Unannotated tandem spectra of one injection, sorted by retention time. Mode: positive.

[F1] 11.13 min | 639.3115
639.314, 14
637.300, 20
596.291, 6
595.288, 11
573.246, 4
546.256, 5
545.252, 12
537.278, 6
536.274, 36
535.269, 100

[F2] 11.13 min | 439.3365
439.340, 100
437.341, 6
437.238, 9
436.333, 15
401.089, 7
389.355, 8
335.313, 7
236.135, 6
177.131, 8
173.093, 9

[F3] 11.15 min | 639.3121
639.314, 11
637.302, 19
596.293, 5
595.289, 9
573.249, 4
545.253, 7
537.275, 10
536.273, 35
535.269, 100
507.276, 4

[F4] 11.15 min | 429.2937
429.298, 100
427.350, 15
427.298, 13
409.345, 9
370.282, 6
369.275, 22
311.285, 8
307.246, 6
173.099, 6
165.105, 6

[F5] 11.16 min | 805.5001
805.509, 100
720.434, 13
719.443, 20
680.400, 8
679.404, 37
569.332, 13
498.313, 13
497.307, 19
185.039, 9
184.075, 14

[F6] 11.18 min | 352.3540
352.358, 100
350.265, 7
331.302, 7
327.292, 11
313.302, 8
309.266, 4
156.135, 9
142.119, 5
123.111, 5
118.043, 5

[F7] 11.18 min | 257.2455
257.246, 20
247.225, 31
230.219, 18
229.215, 100
203.138, 4
191.174, 3
159.147, 3
145.123, 7
137.101, 4
121.105, 4

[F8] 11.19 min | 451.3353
451.338, 100
363.324, 11
352.352, 8
340.207, 10
309.765, 10
283.192, 10
199.121, 8
153.054, 30
150.133, 8
109.103, 8

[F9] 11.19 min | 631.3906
628.474, 14
628.429, 13
354.098, 15
353.098, 100
335.084, 44
289.081, 22
271.069, 12
248.129, 14
151.111, 13
129.067, 13

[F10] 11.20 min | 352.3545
352.357, 100
327.291, 3
240.232, 2
191.178, 3
170.153, 4
156.140, 2
121.098, 5
114.092, 4
95.087, 3
93.072, 3

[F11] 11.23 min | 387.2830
387.287, 100
385.343, 4
367.335, 5
353.325, 5
352.319, 7
327.297, 8
326.301, 12
280.253, 6
173.135, 4
155.085, 4

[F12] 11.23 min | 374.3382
374.342, 100
312.298, 6
251.188, 5
159.111, 5
157.100, 15
155.180, 9
122.094, 9
105.068, 35
91.038, 8
57.977, 8

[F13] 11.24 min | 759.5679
759.568, 100
757.479, 17
757.429, 19
647.459, 20
416.219, 25
344.263, 17
314.273, 18
313.268, 28
184.072, 20
121.105, 19

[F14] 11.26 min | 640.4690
640.474, 100
638.538, 20
638.503, 12
638.438, 15
638.304, 24
637.453, 17
535.281, 13
477.315, 17
280.158, 17
209.117, 11

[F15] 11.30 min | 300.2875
300.290, 100
298.312, 13
291.104, 4
283.258, 4
258.251, 5
256.307, 4

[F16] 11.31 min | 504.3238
504.320, 12
502.418, 6
429.286, 6
324.241, 7
265.257, 7
227.033, 8
226.032, 100
209.004, 7
163.156, 9
95.088, 5

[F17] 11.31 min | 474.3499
474.355, 100
472.335, 31
457.331, 16
374.347, 14
339.293, 21
252.127, 12
171.065, 62
153.055, 35
125.059, 24
97.067, 14

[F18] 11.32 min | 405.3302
405.333, 100
403.247, 9
385.350, 7
374.105, 8
373.100, 13
345.101, 12
277.218, 8
147.119, 8
141.098, 7
122.061, 7

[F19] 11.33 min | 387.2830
387.287, 100
385.373, 11
385.301, 14
385.219, 6
367.341, 8
170.115, 7
152.073, 6
149.024, 13
117.032, 7
95.087, 8

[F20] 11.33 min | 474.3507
474.353, 100
472.348, 19
471.404, 14
392.315, 13
306.130, 17
284.082, 13
217.103, 13
215.095, 18
171.065, 17
153.054, 21

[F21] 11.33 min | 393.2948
393.297, 89
391.283, 12
279.155, 7
253.202, 5
202.161, 6
167.036, 15
157.100, 5
150.026, 17
149.023, 100
109.098, 5

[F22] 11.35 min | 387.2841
387.287, 29
385.234, 5
327.302, 6
312.306, 5
311.300, 10
279.155, 9
274.180, 6
167.033, 36
152.071, 20
149.023, 100

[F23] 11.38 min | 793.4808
793.482, 100
791.539, 12
790.558, 9
543.296, 9
491.261, 26
413.267, 27
405.327, 10
313.274, 15
308.226, 9
184.073, 36

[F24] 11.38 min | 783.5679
781.557, 5
414.273, 17
413.266, 51
395.306, 4
394.299, 22
393.297, 100
391.278, 11
333.276, 5
184.075, 7
171.005, 4

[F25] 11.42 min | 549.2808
549.284, 100
547.269, 33
534.520, 6
522.293, 5
521.292, 20
519.275, 5
447.217, 6
435.253, 11
433.208, 5
278.283, 9

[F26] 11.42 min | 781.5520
778.575, 8
777.566, 6
415.271, 7
414.270, 22
413.267, 100
393.295, 18
392.283, 28
391.281, 83
389.301, 7
301.140, 11

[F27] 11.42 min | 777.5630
777.570, 39
414.271, 19
413.266, 94
392.287, 19
391.281, 100
389.301, 7
313.277, 7
301.140, 16
279.159, 9
184.074, 8

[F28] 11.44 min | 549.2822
549.287, 100
547.269, 3
522.292, 6
521.291, 13
520.245, 4
461.233, 4
447.219, 9
436.256, 3
435.254, 13
434.246, 3

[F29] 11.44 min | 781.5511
779.563, 8
777.573, 4
414.267, 19
413.266, 100
393.293, 7
392.284, 18
391.283, 50
314.279, 4
301.138, 6
279.157, 7

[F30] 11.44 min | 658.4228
658.429, 100
656.415, 10
598.411, 10
486.277, 16
333.066, 13
292.155, 15
274.146, 15
256.133, 13
246.149, 18
230.126, 9

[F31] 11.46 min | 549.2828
549.288, 100
522.293, 6
521.291, 16
520.247, 4
461.234, 4
447.219, 9
436.257, 3
435.254, 10
434.246, 3
433.204, 4

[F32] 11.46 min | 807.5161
807.523, 100
805.497, 11
720.437, 16
719.433, 47
637.390, 9
569.326, 25
497.308, 25
413.269, 11
313.278, 9
184.073, 11

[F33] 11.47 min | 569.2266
569.231, 100
543.235, 5
542.237, 6
541.235, 16
483.179, 4
481.178, 12
469.211, 5
461.231, 5
400.247, 4
202.122, 4

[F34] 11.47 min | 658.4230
658.427, 100
598.407, 10
546.302, 10
486.280, 9
427.253, 9
374.162, 8
333.072, 12
292.155, 25
256.125, 8
246.147, 13

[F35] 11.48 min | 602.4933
602.497, 100
599.427, 13
585.495, 11
584.485, 22
567.481, 14
566.477, 19
356.280, 9
313.276, 17
294.242, 13
254.246, 10

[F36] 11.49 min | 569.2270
569.231, 100
543.231, 3
542.239, 4
541.234, 12
540.188, 3
483.176, 3
481.177, 9
470.214, 2
469.213, 5
461.236, 3

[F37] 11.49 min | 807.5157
807.523, 100
789.512, 10
721.442, 9
720.435, 15
719.432, 34
569.324, 14
498.305, 10
497.304, 36
383.168, 9
185.042, 9

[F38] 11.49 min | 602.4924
602.498, 100
599.405, 11
585.493, 15
584.486, 22
566.478, 18
330.263, 13
313.265, 11
294.242, 20
272.254, 11
102.052, 19

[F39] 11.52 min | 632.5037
632.507, 100
629.425, 13
615.499, 17
614.492, 24
612.519, 12
562.292, 14
328.250, 15
311.221, 36
310.239, 17
251.202, 13

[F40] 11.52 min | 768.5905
768.593, 78
750.588, 52
734.592, 36
587.459, 26
512.358, 33
474.380, 53
466.358, 23
465.356, 39
313.272, 100
236.149, 41

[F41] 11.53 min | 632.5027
632.508, 100
614.493, 33
596.485, 23
315.275, 13
311.221, 60
293.222, 15
292.229, 15
275.196, 25
264.232, 14
118.047, 15

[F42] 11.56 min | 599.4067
599.411, 100
597.434, 12
591.961, 8
566.464, 8
512.287, 7
471.344, 7
272.255, 11
237.156, 7
157.106, 7
140.084, 7

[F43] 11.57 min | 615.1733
615.179, 87
613.441, 6
613.180, 100
587.183, 11
585.185, 10
535.264, 6
534.260, 10
527.124, 6
525.128, 7
461.232, 10

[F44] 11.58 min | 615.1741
615.179, 90
613.181, 100
588.187, 6
587.184, 9
585.189, 8
534.258, 8
527.124, 10
525.127, 6
462.236, 5
461.234, 11

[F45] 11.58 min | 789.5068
789.511, 100
787.552, 11
787.498, 6
498.311, 10
497.310, 18
315.189, 9
313.272, 11
275.202, 6
184.069, 8
145.107, 7

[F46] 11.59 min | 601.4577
601.461, 100
599.410, 55
598.461, 16
587.490, 9
581.441, 9
349.229, 8
347.220, 9
303.230, 9
261.216, 8
161.096, 9

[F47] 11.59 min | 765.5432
765.550, 43
751.588, 35
750.586, 66
734.595, 39
588.476, 27
587.465, 43
512.357, 30
474.378, 27
313.273, 100
236.149, 42

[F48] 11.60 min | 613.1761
613.181, 100
587.183, 11
586.188, 5
585.185, 9
534.262, 9
527.126, 7
525.130, 9
505.259, 7
462.241, 5
461.234, 8

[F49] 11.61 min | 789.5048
789.510, 100
787.494, 4
627.458, 4
534.266, 4
533.275, 9
498.316, 10
497.307, 23
315.194, 12
313.273, 6
185.077, 4

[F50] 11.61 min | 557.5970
557.601, 80
555.387, 100
319.337, 14
291.306, 17
221.224, 16
194.200, 16
181.192, 16
137.132, 21
123.119, 16
109.103, 24

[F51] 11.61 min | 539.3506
539.358, 21
523.531, 14
522.525, 29
433.289, 41
380.212, 24
379.208, 100
284.295, 16
253.177, 38
237.111, 37
149.020, 19

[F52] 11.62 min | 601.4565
601.463, 100
599.410, 12
575.424, 10
574.417, 21
321.249, 10
313.271, 24
275.193, 12
257.186, 11
239.175, 11
161.130, 10

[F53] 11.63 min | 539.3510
523.530, 12
522.525, 21
433.290, 28
381.217, 13
380.212, 22
379.210, 100
284.293, 13
256.263, 22
253.177, 31
237.108, 49

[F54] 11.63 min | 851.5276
851.539, 100
849.574, 25
849.537, 22
848.629, 22
847.481, 12
540.342, 10
313.275, 11
227.200, 22
187.073, 14
184.075, 12

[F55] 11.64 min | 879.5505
879.557, 100
877.586, 22
877.471, 11
876.627, 12
672.448, 13
607.290, 14
291.128, 11
237.108, 12
184.075, 11
175.081, 16

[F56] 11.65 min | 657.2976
657.305, 100
655.496, 8
655.447, 13
654.556, 8
654.493, 15
654.433, 7
585.279, 8
529.366, 11
381.129, 16
331.098, 8

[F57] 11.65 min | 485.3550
485.360, 100
483.452, 9
483.358, 9
377.304, 6
349.275, 11
326.306, 6
195.067, 7
179.145, 6
130.159, 8
105.071, 7

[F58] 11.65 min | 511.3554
511.360, 100
509.373, 4
509.250, 7
508.465, 4
463.377, 6
262.254, 4
235.152, 4
199.112, 4
185.060, 4
177.095, 4

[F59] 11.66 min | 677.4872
677.495, 100
675.537, 9
675.478, 16
675.242, 16
674.461, 12
674.249, 11
674.196, 8
460.339, 9
422.208, 8
289.143, 10

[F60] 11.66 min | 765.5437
765.549, 89
750.587, 54
734.591, 34
605.478, 38
588.468, 39
587.467, 89
474.378, 29
314.275, 31
313.272, 100
177.129, 30

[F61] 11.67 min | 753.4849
753.490, 100
751.512, 7
749.572, 8
735.596, 8
734.590, 22
590.491, 9
496.360, 9
495.327, 10
313.273, 8
181.053, 7

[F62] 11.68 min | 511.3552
511.358, 100
509.312, 10
509.252, 11
491.439, 13
428.454, 10
312.290, 9
270.236, 10
241.087, 10
210.081, 9
135.124, 10

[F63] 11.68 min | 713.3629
713.368, 100
710.520, 9
573.395, 8
536.276, 8
535.269, 37
405.131, 13
342.077, 9
341.079, 13
323.060, 9
313.080, 9

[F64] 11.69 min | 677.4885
677.495, 100
675.474, 13
674.931, 6
661.512, 6
504.257, 5
338.345, 7
317.213, 6
279.085, 6
277.232, 6
205.084, 6

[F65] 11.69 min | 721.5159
721.521, 100
719.526, 5
719.482, 8
718.466, 5
349.261, 6
303.147, 6
277.142, 8
249.164, 5
175.152, 6
145.064, 5

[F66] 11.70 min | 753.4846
753.491, 100
751.578, 9
750.594, 19
735.593, 9
734.590, 27
589.486, 10
496.360, 16
474.382, 13
313.271, 17
184.074, 16

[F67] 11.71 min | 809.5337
809.543, 100
807.519, 76
722.455, 22
721.451, 27
640.379, 17
639.370, 36
498.310, 13
497.310, 22
315.101, 11
184.077, 25

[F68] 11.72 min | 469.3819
469.386, 100
467.331, 24
466.371, 4
455.991, 4
291.121, 3
214.189, 3
203.115, 3
155.081, 3
125.023, 3
93.070, 3

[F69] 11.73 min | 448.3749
448.377, 71
446.368, 7
446.327, 8
445.328, 8
208.126, 13
171.082, 20
170.080, 100
152.072, 13
124.072, 9
110.060, 8

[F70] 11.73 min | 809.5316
809.536, 100
808.001, 19
807.520, 60
721.446, 34
641.397, 13
640.376, 28
639.368, 64
569.330, 13
497.309, 21
301.086, 17

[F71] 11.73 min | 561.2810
561.285, 100
559.395, 5
558.440, 3
535.257, 4
534.255, 13
533.252, 18
506.258, 3
505.257, 4
474.242, 6
282.093, 5

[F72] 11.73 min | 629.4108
629.419, 39
627.444, 13
352.124, 32
351.118, 100
320.091, 11
319.089, 31
305.113, 11
292.099, 10
291.097, 31
263.096, 13

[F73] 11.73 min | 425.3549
425.359, 100
407.328, 3
363.327, 4
299.298, 5
280.260, 4
209.006, 4
175.151, 3
161.131, 4
137.127, 4
105.068, 7

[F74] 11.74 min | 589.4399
589.444, 100
587.425, 8
571.464, 7
334.240, 8
333.245, 9
313.272, 47
259.207, 11
227.199, 7
145.099, 7
133.100, 7

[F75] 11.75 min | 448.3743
448.378, 81
430.370, 6
223.066, 7
195.123, 8
182.080, 13
171.083, 11
170.081, 100
168.066, 7
152.070, 22
124.075, 14

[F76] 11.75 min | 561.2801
561.284, 100
536.307, 12
536.268, 12
535.301, 33
535.275, 25
534.261, 17
533.248, 20
447.217, 21
435.250, 20
433.227, 12

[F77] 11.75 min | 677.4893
677.494, 100
675.530, 5
675.447, 3
674.539, 3
674.467, 3
645.443, 3
403.319, 3
200.133, 3
199.097, 4
151.072, 3

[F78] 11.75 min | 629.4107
629.418, 39
353.124, 9
352.121, 19
351.118, 100
333.101, 8
323.127, 9
320.100, 10
319.090, 14
291.096, 33
267.108, 8

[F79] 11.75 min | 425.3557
425.359, 100
391.362, 5
386.279, 4
363.334, 5
327.323, 3
326.303, 3
261.261, 3
191.145, 4
187.148, 5
185.136, 4

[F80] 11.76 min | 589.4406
589.443, 100
587.469, 7
587.423, 11
571.468, 7
533.253, 7
503.242, 14
334.241, 6
333.240, 8
313.275, 36
259.208, 9

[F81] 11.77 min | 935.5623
935.568, 100
773.520, 6
730.485, 7
680.333, 6
679.337, 8
659.360, 8
184.071, 7
175.077, 12
169.120, 6
137.096, 7

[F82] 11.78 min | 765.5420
765.548, 100
750.587, 32
734.594, 17
640.479, 9
587.464, 11
512.354, 11
496.366, 12
474.379, 10
313.272, 8
236.150, 15

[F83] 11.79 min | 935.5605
935.572, 100
774.516, 8
773.516, 6
730.492, 5
680.329, 6
660.363, 5
659.357, 17
390.178, 5
203.151, 5
175.076, 10

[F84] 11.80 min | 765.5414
765.546, 100
763.974, 16
763.487, 18
761.575, 14
751.590, 12
750.589, 32
512.359, 21
474.377, 20
236.151, 16
227.202, 13

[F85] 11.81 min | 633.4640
633.469, 100
631.448, 2
630.384, 2
607.283, 2
564.311, 3
563.298, 5
562.291, 10
561.283, 25
535.267, 2
461.237, 3

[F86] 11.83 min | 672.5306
670.905, 86
669.511, 100
669.422, 62
656.506, 84
655.508, 69
529.371, 71
416.283, 71
370.267, 73
335.221, 66
149.096, 73

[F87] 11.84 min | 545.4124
545.416, 100
543.419, 4
543.387, 4
489.368, 3
424.078, 3
293.212, 3
248.167, 8
246.164, 4
230.153, 4
193.078, 4

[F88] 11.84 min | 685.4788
685.485, 100
683.561, 24
683.334, 19
682.559, 27
682.328, 65
681.327, 12
595.283, 13
594.277, 24
593.279, 12
466.226, 16

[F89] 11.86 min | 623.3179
623.323, 100
579.284, 7
578.284, 15
577.278, 34
550.290, 12
549.285, 28
503.236, 9
477.226, 7
476.222, 19
449.233, 7

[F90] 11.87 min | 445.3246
445.322, 11
443.387, 7
443.326, 13
442.304, 8
386.313, 24
385.306, 100
273.128, 6
213.177, 6
178.170, 7
152.069, 10

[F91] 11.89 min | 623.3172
623.322, 100
595.293, 16
578.281, 39
577.277, 50
550.290, 15
549.286, 75
523.294, 11
476.222, 18
420.228, 12
407.208, 10

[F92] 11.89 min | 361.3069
361.309, 100
359.223, 10
315.267, 15
291.222, 9
205.193, 16
173.131, 12
137.129, 13
135.115, 13
121.101, 15
109.100, 15

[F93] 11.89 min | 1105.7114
1105.725, 100
1103.738, 7
1101.772, 19
1100.759, 9
830.299, 7
695.463, 9
263.165, 6
228.202, 6
227.200, 9
165.128, 9

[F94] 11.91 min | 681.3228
681.327, 100
678.499, 15
677.496, 14
594.278, 23
593.275, 81
550.286, 11
549.284, 24
503.243, 19
480.254, 17
465.229, 18

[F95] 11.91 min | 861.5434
750.424, 34
749.424, 44
694.362, 29
693.365, 54
637.301, 46
528.302, 48
527.300, 100
472.240, 45
471.237, 72
415.178, 85

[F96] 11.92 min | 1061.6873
1061.693, 100
1059.741, 4
1058.757, 4
1058.526, 5
1057.751, 13
723.380, 3
475.337, 4
229.208, 4
228.202, 6
227.201, 11

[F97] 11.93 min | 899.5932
899.601, 41
624.285, 10
592.267, 10
591.253, 28
563.269, 19
535.270, 9
531.230, 13
220.176, 18
219.174, 100
185.130, 12

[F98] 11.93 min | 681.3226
681.328, 98
678.501, 20
677.495, 16
594.276, 41
593.275, 100
575.263, 17
549.283, 35
503.244, 24
480.250, 15
465.228, 21

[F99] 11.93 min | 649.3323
649.338, 100
647.484, 21
608.292, 13
607.291, 28
576.308, 9
575.301, 15
536.269, 9
535.268, 14
534.259, 19
533.253, 24

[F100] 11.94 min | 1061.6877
1061.693, 100
1059.740, 3
1057.752, 4
592.401, 4
485.358, 4
372.286, 3
364.258, 4
228.205, 9
227.201, 10
197.008, 3

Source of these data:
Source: Cyanobacteria
Instrument: maXis
Preparation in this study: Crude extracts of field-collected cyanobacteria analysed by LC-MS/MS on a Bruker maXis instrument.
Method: maXis LC-MS/MS
Material: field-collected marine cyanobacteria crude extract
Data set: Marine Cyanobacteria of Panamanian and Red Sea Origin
